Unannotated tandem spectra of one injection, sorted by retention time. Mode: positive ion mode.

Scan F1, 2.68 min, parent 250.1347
82.0837	80
100.9649	53
100.9869	55
107.0507	73
109.9986	100
118.0614	60
121.0404	80
145.0220	73
149.0979	63
158.0664	82
167.1065	70
180.0508	80
185.1140	70
191.0983	90
197.1239	82
203.0378	57
205.0589	95
210.0358	78
211.0666	58
213.1095	83
217.1464	80
221.9349	52
222.9173	83
229.0708	85
231.1189	68
248.0782	65
248.1378	73
248.1633	67

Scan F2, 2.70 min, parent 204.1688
114.9922	12
123.0322	6
124.0607	6
150.8502	11
158.1181	100
158.9183	3
159.1189	12
169.1192	9
186.1078	11
188.9980	5
189.0965	10

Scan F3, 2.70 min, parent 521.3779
99.0446	53
124.9689	43
166.0792	47
177.1124	60
211.0999	44
219.1040	42
271.1169	66
277.1130	49
283.1448	42
304.0680	57
334.1192	49
344.1936	51
350.1410	45
352.0203	60
373.1512	55
399.1566	58
407.1118	42
429.0706	57
432.2009	47
459.2805	53
460.2650	80
476.5588	52
482.2405	42
495.2854	51
502.2670	58
507.4942	47
518.3015	47
519.1354	100

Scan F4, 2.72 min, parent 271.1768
124.0630	60
127.0824	41
138.9873	81
159.0464	52
194.2346	12
206.9557	21
209.1257	73
235.2078	59
239.0844	41
241.0980	60
251.1155	46
255.9446	39
269.1159	100

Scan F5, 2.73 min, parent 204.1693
98.9734	30
115.0541	31
128.0646	26
128.9877	33
130.9816	26
131.0545	56
132.1022	20
144.1082	51
144.8593	37
145.0941	36
145.9295	32
158.1176	100
159.1178	29
159.1468	33
160.1224	8
171.1100	28
177.0357	39
186.1102	17
186.9600	31

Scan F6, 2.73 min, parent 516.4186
118.0857	19
133.0807	22
134.0881	17
227.0996	15
240.0793	20
265.1665	33
267.1307	17
281.0994	17
281.1327	15
292.1563	18
307.1261	15
325.0838	16
344.1754	22
373.1515	13
373.2706	18
391.1031	18
392.4585	20
393.2154	14
394.1670	16
439.0795	26
441.2798	17
459.0973	19
459.2783	58
460.2792	15
479.1736	15
499.2747	100
500.2683	17
513.3257	15

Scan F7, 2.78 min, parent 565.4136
129.1046	21
167.1450	20
180.0854	26
183.0215	20
204.1223	25
219.1002	21
221.1528	22
237.1218	38
246.7478	28
248.1188	28
265.1354	23
267.1630	24
268.0807	21
277.1424	23
286.1594	25
319.1116	26
323.0984	23
349.0838	29
364.2286	24
421.0900	21
451.1110	24
469.2360	22
486.1985	28
505.3305	27
534.2007	26
545.3152	37
563.1398	100
563.2068	38

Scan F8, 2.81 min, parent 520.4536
131.0662	4
131.0806	3
133.0847	12
134.0903	3
177.1113	12
178.1137	6
219.0960	5
221.1350	9
239.1515	3
265.1633	4
309.1934	5
327.1983	3
353.2112	3
354.2195	3
397.2283	3
397.2617	2
415.2509	3
459.2798	3
485.2896	3
502.2161	2
503.3072	100
504.3091	21
505.3109	5

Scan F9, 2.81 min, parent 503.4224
114.0230	25
131.0561	27
133.0856	99
136.0791	29
177.1110	100
177.1359	23
177.9128	23
206.8464	26
221.1363	52
222.1422	24
233.1425	24
235.0852	23
239.1546	30
245.1342	22
263.1347	25
265.1656	30
303.1520	25
310.1876	22
317.0778	27
327.1995	37
343.0826	25
345.3421	23
377.9054	23
413.1441	22
415.2575	45
423.0276	25
459.2785	40
486.2817	23

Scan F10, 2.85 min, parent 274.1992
75.9189	82
107.0444	20
110.1112	62
119.0844	66
125.0911	49
127.1113	62
131.0246	69
151.0578	57
155.1006	77
179.0987	54
181.0775	67
197.1181	74
200.7755	28
200.8544	30
203.1482	79
218.0886	67
227.1591	51
229.9963	100
231.0719	66
237.1126	75
241.1315	54
243.2591	87
244.1040	52
255.1901	90
257.1298	34
257.2415	57
272.1100	74
272.2183	77

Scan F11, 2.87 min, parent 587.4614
142.0774	64
151.0358	66
161.1132	83
167.0678	66
181.0507	75
189.0497	77
193.0628	64
209.0792	72
211.0925	69
236.0321	88
245.1000	84
254.1230	84
259.1248	67
267.0541	67
269.0852	67
279.0074	72
289.0550	72
305.1399	78
337.0350	84
365.8749	66
389.1167	66
396.7186	100
421.6986	70
423.1997	67
425.1014	69
510.7488	70
576.8091	69
585.2853	84

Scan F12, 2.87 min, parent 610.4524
138.0595	79
183.1211	79
189.0715	72
204.0853	81
236.0841	76
267.1594	93
277.0596	69
283.1142	90
283.1511	85
285.1033	76
290.1794	83
353.1894	95
355.9886	71
356.1013	71
365.7227	100
374.0507	78
437.2332	83
485.0670	76
507.1931	98
527.3008	72
557.2719	78
565.2441	71
594.2986	91
603.7670	74
607.8470	78
608.1857	76
608.2347	76
608.7256	72

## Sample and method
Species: Homo sapiens
MS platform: maXis
Run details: material: skin swab; clinical group: healthy; method: electrospray ionization (positive), C18 reverse phase, maXis Impact; extract: ethanol-water (1:1)
Data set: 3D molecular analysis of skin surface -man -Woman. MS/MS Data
